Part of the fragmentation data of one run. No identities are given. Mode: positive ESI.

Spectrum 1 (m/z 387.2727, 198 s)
Abundant (30-100%) at m/z 205.1314.
Less abundant (5-30%) at m/z 363.2383, 342.8835, 285.0316, 254.0199, 205.0873, 197.0152, 191.0517, 163.0692, 95.0667.

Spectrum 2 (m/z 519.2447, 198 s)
Abundant (30-100%) at m/z 337.1071.
Less abundant (5-30%) at m/z 517.0747, 498.4934, 495.1605, 480.4500, 395.8489, 365.0330, 339.9331, 338.1003, 338.0615, 287.9782, 234.9690, 179.0250, 170.9917.

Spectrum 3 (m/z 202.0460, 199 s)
Abundant (30-100%) at m/z 202.0496.
Less abundant (5-30%) at m/z 106.0148, 97.0685.
Low abundance (0-5%) at m/z 184.1030.

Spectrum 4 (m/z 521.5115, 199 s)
Abundant (30-100%) at m/z 338.1085, 337.1036.
Less abundant (5-30%) at m/z 480.4662, 429.0144, 391.9419, 365.1523, 342.9334, 339.1070, 338.0787, 255.0957, 247.9109, 207.0430, 205.1289, 163.0703.

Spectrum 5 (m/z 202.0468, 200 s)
Abundant (30-100%) at m/z 202.0487.
Less abundant (5-30%) at m/z 199.0905, 176.9752, 165.0795.
Low abundance (0-5%) at m/z 178.9913.

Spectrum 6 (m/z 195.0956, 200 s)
Abundant (30-100%) at m/z 179.0024, 105.0358.

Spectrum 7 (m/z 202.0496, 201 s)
Abundant (30-100%) at m/z 202.0513.
Less abundant (5-30%) at m/z 169.0981, 166.0864, 155.0338, 143.1062, 87.0299.

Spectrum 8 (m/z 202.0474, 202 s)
Abundant (30-100%) at m/z 202.0441.
Less abundant (5-30%) at m/z 184.0918, 171.0636, 165.1305, 155.0607, 132.8377, 116.9645, 93.0568, 87.0456.

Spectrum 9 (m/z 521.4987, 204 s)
Abundant (30-100%) at m/z 338.1007, 337.1040.
Less abundant (5-30%) at m/z 514.9600, 507.4978, 507.4397, 480.4911, 454.9298, 373.1834, 365.1378, 337.0448, 229.9309, 229.1161, 163.0712, 105.0319.

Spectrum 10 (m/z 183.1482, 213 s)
Abundant (30-100%) at m/z 183.1457, 159.9687.
Less abundant (5-30%) at m/z 177.9886, 161.9699, 156.1384, 141.9529, 97.9744.
Low abundance (0-5%) at m/z 156.1081.

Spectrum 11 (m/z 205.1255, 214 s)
Abundant (30-100%) at m/z 197.0049, 178.1178, 168.9577, 105.0314, 105.0207.

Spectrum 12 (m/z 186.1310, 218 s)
Abundant (30-100%) at m/z 186.1318, 181.1309, 163.1135.
Less abundant (5-30%) at m/z 170.0627, 169.0725, 165.1206, 164.1071, 164.0874, 163.0685, 157.1159, 145.1038, 127.0949, 109.0678, 98.9973.

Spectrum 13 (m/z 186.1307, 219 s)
Abundant (30-100%) at m/z 186.1311, 181.1216, 163.1150.
Less abundant (5-30%) at m/z 169.0852, 164.1262, 164.0968, 145.0856, 128.0946, 127.0955.

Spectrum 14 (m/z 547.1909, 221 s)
Abundant (30-100%) at m/z 337.1019.
Less abundant (5-30%) at m/z 338.0980, 337.0339, 233.0754.

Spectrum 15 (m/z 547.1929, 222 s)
Abundant (30-100%) at m/z 337.1036.
Less abundant (5-30%) at m/z 338.1080, 233.0768.

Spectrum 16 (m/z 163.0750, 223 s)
Abundant (30-100%) at m/z 163.0721, 105.0352.
Less abundant (5-30%) at m/z 106.0804, 101.1019.

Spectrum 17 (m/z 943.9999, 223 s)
Abundant (30-100%) at m/z 939.6717, 924.9636, 922.0575, 691.1417, 657.9809, 564.1735, 511.9170, 424.4843, 419.0978, 353.0667, 337.9485, 318.9731, 283.1606, 110.9469.

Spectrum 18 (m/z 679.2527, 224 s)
Abundant (30-100%) at m/z 365.1332, 337.1037.
Less abundant (5-30%) at m/z 366.1386, 338.1045.

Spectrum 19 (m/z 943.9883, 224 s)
Abundant (30-100%) at m/z 943.9943.
Less abundant (5-30%) at m/z 710.6371, 420.7516, 368.4138, 337.1046, 242.9472.
Low abundance (0-5%) at m/z 942.4362, 737.2574, 658.2321, 639.9366, 631.2754, 522.2346, 365.0143, 353.0335.

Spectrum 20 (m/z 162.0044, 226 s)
Abundant (30-100%) at m/z 145.1003, 123.0744, 105.0344, 105.0135.
Less abundant (5-30%) at m/z 97.9839.

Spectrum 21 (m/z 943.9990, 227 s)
Abundant (30-100%) at m/z 943.9890.
Less abundant (5-30%) at m/z 771.9540, 737.2823, 726.3243, 619.0563, 579.1126, 457.8265, 402.9093, 399.1046, 368.9601, 327.9253, 277.1086, 245.1341.
Low abundance (0-5%) at m/z 338.1040.

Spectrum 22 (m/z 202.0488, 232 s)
Abundant (30-100%) at m/z 91.0541.
Less abundant (5-30%) at m/z 198.9434.

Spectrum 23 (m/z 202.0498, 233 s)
Abundant (30-100%) at m/z 183.1067, 169.1008, 165.0910, 153.0091.
Less abundant (5-30%) at m/z 189.0409.

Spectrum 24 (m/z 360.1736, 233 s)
Abundant (30-100%) at m/z 163.0738.
Less abundant (5-30%) at m/z 349.0387, 339.2221, 335.1966, 255.0358, 164.0744, 163.1920, 105.0213.
Low abundance (0-5%) at m/z 344.1423, 337.0686, 312.9169, 284.9876, 233.0900.

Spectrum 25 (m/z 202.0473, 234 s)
Abundant (30-100%) at m/z 202.0446.
Less abundant (5-30%) at m/z 134.0145, 117.0921, 113.0011, 105.0607.
Low abundance (0-5%) at m/z 193.0394.

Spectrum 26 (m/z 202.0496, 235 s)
Abundant (30-100%) at m/z 202.0498.
Less abundant (5-30%) at m/z 135.1181, 109.1014.
Low abundance (0-5%) at m/z 136.0919.

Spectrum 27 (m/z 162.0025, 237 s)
Abundant (30-100%) at m/z 105.0326, 99.6366.
Less abundant (5-30%) at m/z 105.0080.

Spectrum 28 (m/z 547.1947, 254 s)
Abundant (30-100%) at m/z 337.1060.
Less abundant (5-30%) at m/z 338.1019, 233.0740.

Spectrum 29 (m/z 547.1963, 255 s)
Abundant (30-100%) at m/z 337.1033.
Less abundant (5-30%) at m/z 338.1041, 233.0768.
Low abundance (0-5%) at m/z 338.0603.

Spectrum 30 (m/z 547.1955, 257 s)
Abundant (30-100%) at m/z 337.1042.
Less abundant (5-30%) at m/z 338.1073, 233.0717.

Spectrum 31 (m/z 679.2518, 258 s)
Abundant (30-100%) at m/z 365.1343, 337.1025.
Less abundant (5-30%) at m/z 366.1417, 338.1061.

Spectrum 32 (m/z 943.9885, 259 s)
Abundant (30-100%) at m/z 943.9922.
Less abundant (5-30%) at m/z 895.0173, 755.2466, 662.9639, 657.9384, 587.7285, 587.0490, 457.8851, 424.4594, 396.4095, 365.2071, 365.1416, 337.1149, 319.1341.

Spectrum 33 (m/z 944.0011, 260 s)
Abundant (30-100%) at m/z 944.0054.
Less abundant (5-30%) at m/z 728.1732, 663.3113, 636.2895, 598.9199, 562.1421, 480.9987, 439.1052, 415.2281, 337.1016, 249.1372, 223.0206, 213.1274, 111.0802.

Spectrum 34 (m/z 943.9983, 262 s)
Abundant (30-100%) at m/z 943.9874.
Less abundant (5-30%) at m/z 904.3585, 842.8730, 784.8450, 711.1411, 644.9532, 613.2939, 515.1498, 504.9559, 392.0509, 313.1984, 290.0752, 261.0887, 229.1530.

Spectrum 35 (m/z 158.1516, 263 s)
Abundant (30-100%) at m/z 158.1545.
Less abundant (5-30%) at m/z 112.1193.

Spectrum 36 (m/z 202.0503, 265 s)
Abundant (30-100%) at m/z 202.0525.
Less abundant (5-30%) at m/z 162.9336, 105.0315, 89.0320.

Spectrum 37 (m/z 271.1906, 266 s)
Abundant (30-100%) at m/z 251.0699, 187.1687, 167.1276, 159.0311, 149.0525, 84.9657, 83.0863.
Less abundant (5-30%) at m/z 249.0874, 191.1883.

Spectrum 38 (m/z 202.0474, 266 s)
Abundant (30-100%) at m/z 202.0500.
Less abundant (5-30%) at m/z 183.1037, 159.9698, 141.0919.

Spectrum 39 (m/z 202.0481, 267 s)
Abundant (30-100%) at m/z 202.0449.
Less abundant (5-30%) at m/z 183.9952, 178.9975, 177.0044, 97.0986.

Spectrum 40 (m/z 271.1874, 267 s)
Abundant (30-100%) at m/z 255.1502, 243.0523, 237.0834, 235.1320, 219.0181, 99.0799.

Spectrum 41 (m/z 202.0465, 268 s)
Abundant (30-100%) at m/z 202.0439.
Less abundant (5-30%) at m/z 182.0444, 181.0232, 178.9992, 165.1467, 160.9427, 150.9793, 141.9318.

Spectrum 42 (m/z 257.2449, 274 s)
Abundant (30-100%) at m/z 237.2207, 233.0634, 229.1013, 229.0291, 223.0794, 208.9635, 182.1614, 163.9920, 163.0637, 128.9570, 103.0667, 101.0585.
Less abundant (5-30%) at m/z 247.0841, 240.1498.

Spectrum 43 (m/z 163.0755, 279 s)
Abundant (30-100%) at m/z 163.0730.
Less abundant (5-30%) at m/z 106.0232, 105.0334.

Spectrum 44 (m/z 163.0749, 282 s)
Abundant (30-100%) at m/z 163.0744.
Less abundant (5-30%) at m/z 105.0359.

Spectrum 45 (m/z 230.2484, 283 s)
Abundant (30-100%) at m/z 215.0178, 187.9636, 178.9929, 85.0915.

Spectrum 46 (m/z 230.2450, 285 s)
Abundant (30-100%) at m/z 230.2440.
Less abundant (5-30%) at m/z 209.1666, 193.1103, 158.9785, 105.0341.

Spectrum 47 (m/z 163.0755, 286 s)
Abundant (30-100%) at m/z 163.0779, 105.0326.
Less abundant (5-30%) at m/z 105.0025.
Low abundance (0-5%) at m/z 105.1298.

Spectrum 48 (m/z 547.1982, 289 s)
Abundant (30-100%) at m/z 337.1036.
Less abundant (5-30%) at m/z 338.1067, 233.0789.

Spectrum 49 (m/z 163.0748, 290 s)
Abundant (30-100%) at m/z 163.0717.
Less abundant (5-30%) at m/z 106.0288, 105.0383, 104.9720.

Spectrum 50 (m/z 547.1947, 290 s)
Abundant (30-100%) at m/z 337.1029.
Less abundant (5-30%) at m/z 338.1091, 337.0315, 233.0778.

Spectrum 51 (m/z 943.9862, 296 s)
Abundant (30-100%) at m/z 943.9898.
Less abundant (5-30%) at m/z 852.0302, 749.1123, 664.2867, 527.3379, 515.1905, 466.0383, 403.0371, 366.1352, 337.0945, 317.9835, 263.9561, 217.0816, 160.9913.

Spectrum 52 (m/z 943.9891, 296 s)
Abundant (30-100%) at m/z 943.9910.
Less abundant (5-30%) at m/z 941.3420, 770.9976, 765.9362, 703.0320, 649.1857, 601.0512, 446.9993, 389.1962, 337.0909, 314.7595.
Low abundance (0-5%) at m/z 839.9719, 678.0043, 473.3198.

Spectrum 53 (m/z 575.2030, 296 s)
Abundant (30-100%) at m/z 366.1345, 365.1365, 337.1053, 261.1061.
Less abundant (5-30%) at m/z 417.0636, 365.0415, 338.0919, 337.0504, 262.1230, 262.1019.
Low abundance (0-5%) at m/z 311.2334, 261.0422, 247.1134.

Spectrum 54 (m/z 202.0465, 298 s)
Abundant (30-100%) at m/z 202.0489.
Less abundant (5-30%) at m/z 202.0143, 201.9700, 201.2415, 201.1291, 201.0748, 201.0515.
Low abundance (0-5%) at m/z 201.1719.

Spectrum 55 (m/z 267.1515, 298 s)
Abundant (30-100%) at m/z 267.1511.
Less abundant (5-30%) at m/z 265.2454, 251.2029, 249.1729, 221.0310, 204.0223, 201.0441, 123.1210, 107.0269, 105.0339.

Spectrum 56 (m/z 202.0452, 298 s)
Abundant (30-100%) at m/z 202.0443.
Less abundant (5-30%) at m/z 191.0615, 179.0013, 178.9754, 178.0477, 105.0344.

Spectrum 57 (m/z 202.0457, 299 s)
Abundant (30-100%) at m/z 202.0459.
Less abundant (5-30%) at m/z 183.1328, 137.1311, 95.0654.

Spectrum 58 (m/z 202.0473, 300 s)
Abundant (30-100%) at m/z 202.0478.
Less abundant (5-30%) at m/z 183.1417, 178.9707, 167.1443, 153.0148, 113.0579, 91.0243.

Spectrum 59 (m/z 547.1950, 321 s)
Abundant (30-100%) at m/z 337.1042.
Less abundant (5-30%) at m/z 338.1052, 338.0669, 233.0749.

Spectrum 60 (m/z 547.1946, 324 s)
Abundant (30-100%) at m/z 337.1009.
Less abundant (5-30%) at m/z 338.1099, 233.0818.

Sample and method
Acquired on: maXis
Run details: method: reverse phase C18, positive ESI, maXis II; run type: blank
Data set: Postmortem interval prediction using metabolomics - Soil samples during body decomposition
